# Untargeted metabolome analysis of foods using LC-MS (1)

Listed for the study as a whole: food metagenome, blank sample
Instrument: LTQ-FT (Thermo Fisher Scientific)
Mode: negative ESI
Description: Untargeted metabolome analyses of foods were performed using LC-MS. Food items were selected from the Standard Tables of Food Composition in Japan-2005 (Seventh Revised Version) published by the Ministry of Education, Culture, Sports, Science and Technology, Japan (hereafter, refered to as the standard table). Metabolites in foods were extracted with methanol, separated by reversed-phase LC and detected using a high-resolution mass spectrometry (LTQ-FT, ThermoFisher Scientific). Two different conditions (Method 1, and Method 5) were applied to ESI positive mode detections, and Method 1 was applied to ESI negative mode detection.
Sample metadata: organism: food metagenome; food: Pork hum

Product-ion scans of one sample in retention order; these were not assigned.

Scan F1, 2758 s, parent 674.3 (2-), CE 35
651.2	999
633.3	293
630.4	250
587.3	241
656.5	186
664.5	175
652.0	131
652.8	127
405.4	108
491.6	95
636.0	93
634.5	92
263.1	92
550.0	91
537.8	73
543.0	70
404.6	70
648.4	65
665.1	62
655.6	61
341.5	60
620.5	58
439.7	56
1310.7	52
1187.1	50
658.4	49
629.3	46
449.9	44
465.5	44
448.4	41

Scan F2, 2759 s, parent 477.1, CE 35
431.2	999
269.1	338

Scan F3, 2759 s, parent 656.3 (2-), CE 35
634.4	999
613.2	43

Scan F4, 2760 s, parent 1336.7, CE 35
923.5	999
849.5	605
1319.6	589
1318.6	465
752.6	144
468.3	140
995.6	116
1161.7	108
941.5	84
582.3	74
1166.6	66
812.5	66
1205.7	62
906.5	60
1315.5	56
1092.6	53
1302.7	50
1301.6	47
679.5	42

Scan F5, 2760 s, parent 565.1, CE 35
371.1	999
367.2	309
327.2	99
173.0	61
546.9	59
197.0	53
265.0	44
389.1	43

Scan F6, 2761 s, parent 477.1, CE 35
431.2	999
269.1	311

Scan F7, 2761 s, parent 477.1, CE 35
432.3	999
431.7	521
270.1	340
269.0	192

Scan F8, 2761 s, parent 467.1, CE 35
269.1	999

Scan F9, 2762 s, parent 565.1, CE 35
371.1	999
367.2	330
327.2	139
173.1	63
197.2	60
547.1	60
389.2	52
265.1	45

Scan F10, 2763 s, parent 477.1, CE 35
432.2	999
270.1	267
431.3	134
269.1	123

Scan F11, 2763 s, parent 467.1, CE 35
269.1	999

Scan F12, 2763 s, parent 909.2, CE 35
891.5	999
890.7	418
887.4	351
892.7	255
817.0	237
877.8	227
859.6	213
850.5	157
691.9	144
893.4	112
897.3	112
804.4	107
876.2	105
819.3	101
791.1	98
865.5	93
370.2	87
841.9	83
889.4	79
391.4	78
733.5	77
705.4	76
745.9	74
892.1	72
879.6	69
864.5	67
872.5	67
560.6	66
568.7	59
722.8	59
884.9	57
798.6	51
639.3	51
579.1	51
474.6	50
860.6	50

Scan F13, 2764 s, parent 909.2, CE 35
886.6	999
891.0	780
799.3	708
692.3	600
869.4	543
859.6	495
850.5	433
890.3	381
865.8	358
891.6	336
863.5	291
583.6	269
781.1	258
664.9	256
802.6	236
879.6	233
877.8	210
870.2	197
714.8	189
678.7	182
693.4	181
793.7	175
864.9	174
721.7	173
872.5	168
894.6	167
851.5	161
651.1	153
473.3	137
574.8	136
893.9	128
882.1	127
368.5	126
421.8	114
878.7	103
871.4	102

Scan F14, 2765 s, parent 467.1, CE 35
269.0	999

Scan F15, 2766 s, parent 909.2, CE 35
890.3	999
850.5	523
887.1	410
678.1	393
738.4	380
894.6	324
893.9	288
798.6	285
867.1	267
714.8	256
845.1	242
829.6	223
583.5	218
340.5	200
751.6	196
846.3	189
717.5	187
877.4	187
869.2	181
638.2	168
719.6	143
836.2	143
879.3	139
864.5	112
818.0	103
726.3	100
874.7	94
849.5	91
624.3	89
639.3	86
763.6	81
755.2	79
837.8	76
688.0	70
687.1	67
808.5	64

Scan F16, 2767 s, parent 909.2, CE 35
891.6	999
887.8	845
894.9	738
892.3	579
879.8	450
878.7	407
865.5	351
889.4	342
875.2	321
714.6	307
791.5	283
888.6	277
895.6	277
770.6	274
795.4	263
847.8	241
689.9	233
899.7	231
551.4	205
748.5	201
882.4	194
839.2	189
883.5	172
848.4	163
866.8	156
820.0	141
741.2	137
640.3	136
817.2	131
763.9	118
595.5	117
308.4	117
753.5	102
620.0	94
719.9	84
552.4	77

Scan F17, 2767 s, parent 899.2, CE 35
880.6	999
881.4	450
825.4	244
868.1	210
876.7	187
889.6	144
872.5	140
816.7	106
854.6	102
883.7	91
726.5	90
855.5	87
867.3	67
874.3	62
859.0	61
768.0	56
877.6	44
832.1	43
659.5	43

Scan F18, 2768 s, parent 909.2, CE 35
894.9	999
891.5	496
878.7	343
861.4	306
888.6	292
892.3	234
858.3	205
802.4	179
866.4	178
761.9	174
879.4	168
799.6	156
887.5	155
779.2	154
733.0	141
774.1	130
743.3	128
821.5	125
886.6	123
883.2	114
885.7	106
865.4	104
740.4	99
681.4	96
836.4	93
867.1	92
584.3	82
340.2	77
692.8	72
827.4	72
669.5	68
698.4	67
597.1	66
567.5	65
820.4	64
739.4	60

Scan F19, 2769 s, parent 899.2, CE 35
880.7	999
867.4	312
881.7	271
877.2	142
868.2	124
872.1	120
803.4	119
825.9	101
807.5	82
776.4	82
852.4	80
608.7	79
853.6	71
683.1	60
818.4	55
539.5	48
850.4	48
838.3	46
874.9	45
676.6	44
744.0	42
854.5	41
869.5	40

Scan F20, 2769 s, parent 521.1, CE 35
269.1	999
431.2	445
251.0	154
476.4	89
249.1	70
477.2	49

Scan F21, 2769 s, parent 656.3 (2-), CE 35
633.3	999
1105.6	45

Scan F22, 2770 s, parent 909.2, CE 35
895.2	999
892.6	783
879.6	512
888.1	475
893.3	460
805.1	425
799.3	308
891.5	257
887.3	256
874.4	243
889.5	222
794.8	217
825.0	197
722.4	189
880.7	183
730.9	175
740.4	171
780.6	167
882.6	166
873.4	157
281.3	155
756.2	152
890.5	150
536.8	148
775.4	145
702.1	130
428.7	115
895.9	109
561.4	101
711.8	87
818.9	87
866.4	85
748.6	82
751.4	80
851.6	80
738.6	80

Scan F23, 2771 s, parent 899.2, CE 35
880.6	999
881.2	344
826.2	253
825.4	229
868.2	217
796.5	144
877.7	125
510.3	121
786.0	91
858.9	89
884.6	68
866.1	67
890.0	67
854.6	64
776.6	59
871.7	55
837.7	55
552.6	52
816.9	48
868.9	46
694.7	42

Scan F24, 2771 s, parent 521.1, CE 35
269.0	999
431.3	375
251.0	88
476.4	58

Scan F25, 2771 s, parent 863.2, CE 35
646.2	999
845.7	925
844.5	919
748.5	824
818.6	798
838.4	729
648.5	537
841.6	501
809.6	474
774.1	453
790.7	441
836.6	393
848.1	364
673.3	347
709.7	337
311.8	323
800.3	289
822.6	282
561.1	278
826.5	277
827.6	261
853.6	251
779.4	250
810.5	249
693.6	242
411.2	229
835.5	224
281.1	224
714.3	212
546.6	200
831.4	177
269.0	175
389.5	170
804.4	166
636.3	149
663.5	137

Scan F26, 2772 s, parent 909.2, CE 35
896.1	999
893.2	839
892.5	710
880.5	534
863.5	402
879.3	349
888.7	318
836.8	307
867.0	302
883.5	272
889.6	240
578.5	237
872.1	213
855.2	207
857.2	196
765.5	185
902.2	184
846.1	183
898.4	177
667.4	171
730.6	162
772.4	158
866.0	145
845.2	139
739.5	135
753.4	131
806.2	105
513.1	105
676.4	105
820.6	99
830.6	97
324.1	92
720.6	91
828.3	90
812.4	89
763.6	89

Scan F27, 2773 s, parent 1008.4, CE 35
978.5	999
990.4	300
960.4	91
948.4	53
715.5	46

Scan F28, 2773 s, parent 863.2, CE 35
844.4	999
748.6	537
845.7	530
796.9	487
846.4	331
727.5	302
831.6	286
782.7	271
695.5	269
802.4	267
750.3	205
756.5	172
847.6	165
653.2	164
477.7	147
803.7	141
522.6	140
627.1	128
841.5	127
668.0	122
647.2	120
832.5	117
473.3	115
553.5	115
819.3	112
757.9	108
783.3	104
818.5	103
694.4	102
538.3	98
792.2	93
711.0	86
432.2	80
621.4	76
816.4	61
759.7	60

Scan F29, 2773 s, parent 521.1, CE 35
269.1	999
431.1	449
477.3	109
251.1	107
249.1	55

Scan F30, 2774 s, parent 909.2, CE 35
880.5	999
893.7	572
854.2	493
710.9	417
892.7	359
871.6	343
888.6	336
896.4	336
889.5	320
662.9	313
884.3	283
887.1	275
524.2	239
836.6	216
867.4	214
895.8	210
890.3	209
694.5	205
699.5	194
680.6	177
788.8	159
729.6	154
875.5	149
644.9	132
821.7	129
881.5	127
746.7	124
862.5	119
796.2	119
824.3	114
887.7	110
687.2	110
809.6	97
675.3	93
681.6	85
329.7	85
